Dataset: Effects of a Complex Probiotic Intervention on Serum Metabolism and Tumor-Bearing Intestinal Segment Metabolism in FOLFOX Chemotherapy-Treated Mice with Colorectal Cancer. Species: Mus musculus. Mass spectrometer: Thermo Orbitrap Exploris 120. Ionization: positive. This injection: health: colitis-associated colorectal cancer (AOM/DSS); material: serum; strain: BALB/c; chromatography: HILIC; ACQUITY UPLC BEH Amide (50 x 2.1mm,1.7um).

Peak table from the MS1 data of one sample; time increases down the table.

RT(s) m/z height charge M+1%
100 78.287 8.7e5 - -
100 88.112 1.7e5 - -
100 81.290 1.5e6 - -
100 144.065 2.1e5 - -
101 240.071 9.3e5 - -
101 139.050 9.0e5 - -
101 116.071 7.3e5 - -
101 166.086 6.5e5 - -
101 168.032 4.9e5 - -
101 130.050 3.2e5 - -
101 121.040 3.1e5 - -
102 79.230 1.9e6 - -
102 81.066 1.7e6 - -
102 79.452 1.5e6 - -
102 112.050 1.1e6 - -
102 185.071 1.1e6 - -
102 78.062 9.9e5 - -
102 732.001 9.8e5 - -
102 737.990 7.3e5 - -
102 730.000 6.1e5 - -
102 128.071 4.4e5 - -
102 100.039 3.5e5 - -
102 627.536 3.5e5 - -
102 131.081 2.6e5 - -
102 151.061 2.2e5 - -
102 773.652 3.0e6 1 39
102 102.128 2.6e6 - -
102 76.618 2.2e6 - -
102 536.406 1.8e6 1 29
102 771.638 1.8e6 1 46
102 298.114 1.7e6 - -
102 118.032 1.6e6 - -
102 810.603 1.6e6 - -
102 802.685 1.5e6 - -
102 781.620 1.5e6 - -
102 81.177 1.2e6 - -
102 733.995 1.2e6 - -
102 779.604 7.9e5 - -
102 902.571 6.9e5 - -
102 84.405 6.2e5 - -
102 166.072 6.0e5 - -
102 84.181 5.7e5 - -
102 807.569 4.4e5 - -
102 185.077 4.3e5 - -
102 220.108 4.2e5 - -
102 862.628 4.0e5 - -
102 82.847 3.8e5 - -
102 218.092 3.8e5 - -
102 436.354 3.6e5 - -
102 172.087 3.3e5 - -
102 84.292 3.2e5 - -
102 87.071 2.5e5 - -
102 84.516 2.4e5 - -
102 173.086 2.0e5 - -
103 769.561 2.5e6 1 44
103 126.066 1.7e6 - -
103 115.086 1.5e6 - -
103 783.568 1.2e6 - -
103 851.637 1.2e6 - -
103 751.574 1.1e6 1 60
103 761.585 1.1e6 1 38
103 767.543 1.1e6 - -
103 714.562 1.1e6 - -
103 281.149 8.0e5 - -
103 777.495 6.7e5 1 73
103 803.663 6.4e5 - -
103 808.584 4.6e5 - -
103 570.457 3.9e5 - -
103 99.092 3.7e5 - -
104 368.279 1.8e6 1 32
104 79.733 1.1e6 - -
104 1074.338 9.8e5 - -
104 82.393 8.5e5 - -
104 1084.825 8.3e5 2 77
104 1076.841 7.6e5 2 94
104 739.575 7.3e5 1 65
104 81.513 6.3e5 - -
104 1065.346 5.5e5 - -
104 761.522 5.4e5 - -
104 242.113 4.8e5 - -
104 578.419 4.7e5 - -
104 1079.862 4.4e5 - -
104 274.274 4.1e5 - -
104 156.984 4.1e5 - -
104 769.615 4.0e5 - -
104 82.504 3.9e5 - -
104 162.066 3.0e5 - -
104 1065.851 1.7e6 2 110
104 784.585 1.2e6 - -
104 806.570 1.0e6 - -
104 781.551 6.6e5 - -
104 79.844 5.0e5 - -
104 610.184 4.8e5 - -
104 391.777 4.7e5 - -
104 101.071 2.6e5 - -
105 722.546 2.5e6 2 80
105 174.102 1.3e6 - -
105 78.510 1.0e6 - -
105 713.556 9.3e5 - -
105 175.896 8.7e5 - -
105 176.018 5.8e5 - -
105 478.293 5.1e5 - -
105 176.146 4.3e5 - -
105 818.588 4.1e5 - -
105 90.055 2.8e5 - -
106 739.513 2.4e6 1 55
106 76.729 2.3e6 - -
106 572.372 1.9e6 1 35
106 687.542 1.4e6 1 49
106 182.048 1.4e6 - -
106 371.264 1.2e6 - -
106 636.497 1.1e6 - -
106 80.618 1.1e6 - -
106 712.546 1.1e6 - -
106 155.174 9.6e5 - -
106 1073.834 7.8e5 1 90
106 699.542 7.0e5 - -
106 721.541 6.1e5 2 64
106 801.540 6.1e5 - -
106 642.932 5.5e5 - -
106 811.606 4.7e5 - -
106 76.841 4.5e5 - -
106 175.890 3.8e5 - -
106 410.290 2.6e5 - -
106 508.376 2.7e6 1 38
106 704.642 1.7e6 - -
106 727.516 1.6e6 1 37
106 634.481 1.1e6 1 40
106 544.295 8.3e5 - -
106 75.100 6.5e5 - -
106 904.616 5.0e5 - -
106 302.214 5.0e5 - -
106 761.627 3.1e5 - -
107 590.322 2.9e6 - -
107 1135.669 1.1e6 1 66
107 632.948 8.9e5 - -
107 674.531 8.2e5 - -
107 267.134 7.1e5 - -
107 607.299 7.0e5 - -
107 84.081 3.2e5 - -
107 151.032 3.1e5 - -
108 711.542 2.3e6 - -
108 344.279 2.1e6 1 19
108 140.002 2.0e6 - -
108 622.479 1.4e6 - -
108 661.527 1.3e6 - -
108 590.381 8.0e5 - -
108 507.364 6.4e5 - -
108 75.061 1.6e6 - -
108 300.199 1.1e6 - -
108 697.525 8.5e5 - -
108 108.056 8.1e5 - -
108 118.634 7.3e5 - -
108 632.464 7.1e5 - -
108 1062.754 6.2e5 - -
108 75.172 6.0e5 - -
108 1151.797 5.9e5 - -
108 560.368 4.7e5 - -
108 118.746 4.4e5 - -
109 560.312 3.0e6 1 37
109 549.374 2.6e6 - -
109 494.361 2.4e6 1 35
109 673.526 2.0e6 - -
109 536.371 1.4e6 1 39
109 1131.826 1.2e6 1 61
109 1003.709 1.2e6 - -
109 827.663 1.0e6 1 60
109 454.291 1.0e6 - -
109 564.328 9.6e5 - -
109 70.065 8.2e5 - -
109 1129.810 7.4e5 1 74
109 116.415 6.6e5 - -
109 122.081 5.8e5 - -
109 113.071 5.5e5 - -
109 116.191 5.3e5 - -
109 85.076 5.3e5 - -
109 584.311 5.1e5 - -
109 131.094 5.1e5 - -
109 116.527 4.4e5 - -
109 432.280 4.3e5 - -
109 620.464 4.3e5 - -
109 170.079 4.2e5 - -
109 130.159 3.8e5 - -
109 219.076 3.5e5 - -
110 102.128 2.3e6 - -
110 506.360 1.9e6 - -
110 525.426 1.1e6 - -
110 199.001 9.9e5 - -
110 116.079 8.8e5 - -
110 342.264 7.5e5 - -
110 1054.690 7.0e5 - -
110 128.082 6.7e5 - -
110 174.149 5.2e5 - -
110 1125.780 4.5e5 - -
110 548.311 4.4e5 - -
110 99.092 2.2e5 - -
110 831.694 3.0e6 1 53
110 1029.686 2.9e6 1 64
110 829.677 2.3e6 1 61
110 115.968 1.6e6 3 17
110 1103.797 1.0e6 - -
110 115.743 9.1e5 - -
110 130.086 9.0e5 - -
110 1101.779 8.3e5 - -
110 509.344 7.6e5 - -
110 165.051 7.0e5 - -
110 592.435 7.0e5 - -
110 541.330 6.9e5 - -
110 1032.705 6.3e5 - -
110 98.975 5.3e5 - -
110 115.855 5.2e5 - -
110 1082.655 4.3e5 - -
110 804.665 3.8e5 - -
110 130.587 3.5e5 - -
110 122.071 2.9e5 - -
110 97.039 2.4e5 - -
111 999.681 1.5e6 1 67
111 1099.765 1.3e6 1 57
111 503.329 1.1e6 - -
111 158.012 1.1e6 - -
111 1051.667 8.1e5 1 73
111 786.979 7.8e5 - -
111 532.337 7.8e5 - -
111 647.511 7.7e5 - -
111 602.416 7.0e5 - -
111 131.081 3.6e5 - -
112 478.328 2.8e6 - -
112 566.416 2.4e6 1 40
112 502.327 2.0e6 - -
112 521.394 1.8e6 - -
112 455.187 1.8e6 - -
112 975.680 1.7e6 - -
112 600.400 1.3e6 - -
112 1053.625 1.3e6 - -
112 184.077 1.1e6 - -
112 228.098 1.1e6 - -
112 598.387 1.1e6 - -
112 985.660 9.3e5 - -
112 578.392 9.0e5 - -
112 1047.649 7.6e5 - -
112 1028.675 7.6e5 - -
112 983.643 6.1e5 - -
112 127.031 5.5e5 - -
112 1013.654 2.6e6 1 64
112 110.186 2.6e6 - -
112 1021.627 2.5e6 1 72
112 1038.659 2.5e6 - -
112 112.964 2.3e6 - -
112 497.390 2.1e6 - -
112 1045.630 1.5e6 1 30
112 745.586 1.4e6 1 51
112 110.298 1.3e6 - -
112 961.660 1.3e6 1 54
112 1026.659 1.2e6 2 63
112 124.086 8.6e5 - -
112 596.371 8.1e5 - -
112 594.308 7.8e5 - -
112 576.400 6.8e5 - -
113 118.186 2.2e6 - -
113 115.520 2.1e6 - -
113 592.471 2.1e6 1 41
113 997.624 2.0e6 1 60
113 795.428 1.6e6 - -
113 1061.657 1.6e6 - -
113 181.028 1.4e6 - -
113 977.656 1.3e6 - -
113 118.298 1.2e6 - -
113 115.631 1.2e6 - -
113 594.486 1.1e6 - -
113 989.656 1.1e6 - -
113 1085.660 8.6e5 1 68
113 1063.164 4.6e5 - -
114 1105.719 2.4e6 - -
114 1119.731 1.5e6 - -
114 1117.719 1.4e6 - -
114 560.371 1.3e6 - -
114 120.853 1.1e6 - -
114 747.600 9.4e5 - -
114 1049.659 8.8e5 1 85
114 933.630 8.6e5 - -
114 452.312 8.4e5 - -
114 462.298 8.3e5 - -
114 142.086 5.3e5 - -
114 566.456 2.0e6 - -
114 1025.653 1.6e6 - -
114 751.462 1.4e6 - -
114 1077.689 8.2e5 - -
114 123.520 7.7e5 - -
115 118.746 2.4e6 - -
115 1059.731 2.2e6 - -
115 504.345 1.9e6 - -
115 582.424 1.2e6 - -
115 116.638 9.2e5 - -
115 136.086 6.9e5 - -
116 705.554 2.4e6 1 61
116 118.410 8.9e5 - -
116 316.248 7.3e5 - -
116 1053.690 2.4e6 1 59
116 131.094 1.5e6 - -
116 131.345 6.8e5 - -
117 116.079 2.9e6 - -
117 502.329 2.2e6 - -
117 115.743 2.1e6 - -
117 454.291 2.0e6 - -
118 115.631 2.4e6 - -
118 113.076 2.1e6 - -
118 113.412 1.9e6 - -
118 104.107 2.5e6 - -
118 130.086 1.5e6 - -
119 861.548 2.7e6 - -
119 124.086 2.2e6 - -
119 127.031 1.9e6 - -
119 594.307 1.2e6 - -
119 124.336 8.9e5 - -
119 184.069 8.8e5 - -
120 866.577 1.7e6 - -
120 124.210 1.2e6 - -
120 97.844 7.6e5 - -
120 1002.657 2.8e6 1 44
120 1001.652 2.7e6 - -
120 515.313 1.5e6 - -
120 1029.626 1.3e6 - -
120 104.107 1.2e6 - -
121 554.391 2.4e6 - -
121 516.305 1.7e6 - -
121 269.088 1.3e6 - -
121 987.639 1.1e6 - -
121 506.324 1.0e6 - -
121 464.313 5.7e5 - -
122 492.309 1.7e6 - -
122 812.542 1.6e6 1 35
122 971.608 1.3e6 - -
122 995.607 1.2e6 1 72
122 532.280 1.0e6 - -
122 814.686 8.9e5 - -
122 731.606 4.2e5 - -
122 516.249 2.5e6 1 32
122 138.055 2.1e6 - -
122 582.319 1.8e6 - -
122 490.290 1.4e6 - -
122 436.282 1.3e6 - -
122 704.577 9.9e5 - -
122 562.325 9.6e5 1 37
122 313.273 7.7e5 - -
122 784.582 6.3e5 - -
122 414.322 4.7e5 - -
122 279.159 4.4e5 - -
122 170.117 4.0e5 - -
122 466.292 3.6e5 - -
123 786.600 1.9e6 1 52
123 584.371 1.8e6 1 37
123 492.249 1.8e6 1 24
123 907.576 1.5e6 - -
123 506.264 1.4e6 - -
123 466.329 1.1e6 1 32
123 782.569 8.5e5 1 60
123 810.599 6.0e5 - -
123 508.411 5.3e5 - -
123 806.569 4.6e5 1 57
123 114.091 2.7e5 - -
123 840.573 2.6e5 - -
123 672.910 2.4e5 - -
123 598.318 2.1e5 - -
123 300.216 2.0e5 - -
123 570.458 1.9e5 - -
123 658.510 1.8e5 - -
123 84.286 1.5e5 - -
124 307.044 1.6e6 - -
124 452.277 8.6e5 - -
124 291.070 8.0e5 - -
124 514.230 4.5e5 - -
124 219.076 4.2e5 - -
124 412.306 4.2e5 - -
124 326.196 4.0e5 - -
124 342.336 3.9e5 - -
124 498.257 3.9e5 - -
124 737.580 3.9e5 - -
124 909.544 3.8e5 - -
124 490.327 3.2e5 - -
124 366.336 3.0e5 - -
124 539.389 2.9e5 - -
124 135.003 2.2e5 - -
124 790.556 2.0e5 - -
124 388.254 1.6e5 - -
124 762.596 1.5e5 - -
124 344.228 1.2e5 - -
124 169.076 2.0e6 1 13
124 288.217 1.8e6 1 17
124 85.076 1.3e6 - -
124 452.313 8.1e5 1 28
124 358.259 7.3e5 - -
124 171.092 7.0e5 - -
124 86.096 6.7e5 - -
124 100.039 5.9e5 - -
124 171.149 5.6e5 - -
124 588.365 5.2e5 1 29
124 315.134 4.5e5 - -
124 203.081 4.1e5 - -
124 159.076 3.8e5 - -
124 566.322 3.7e5 - -
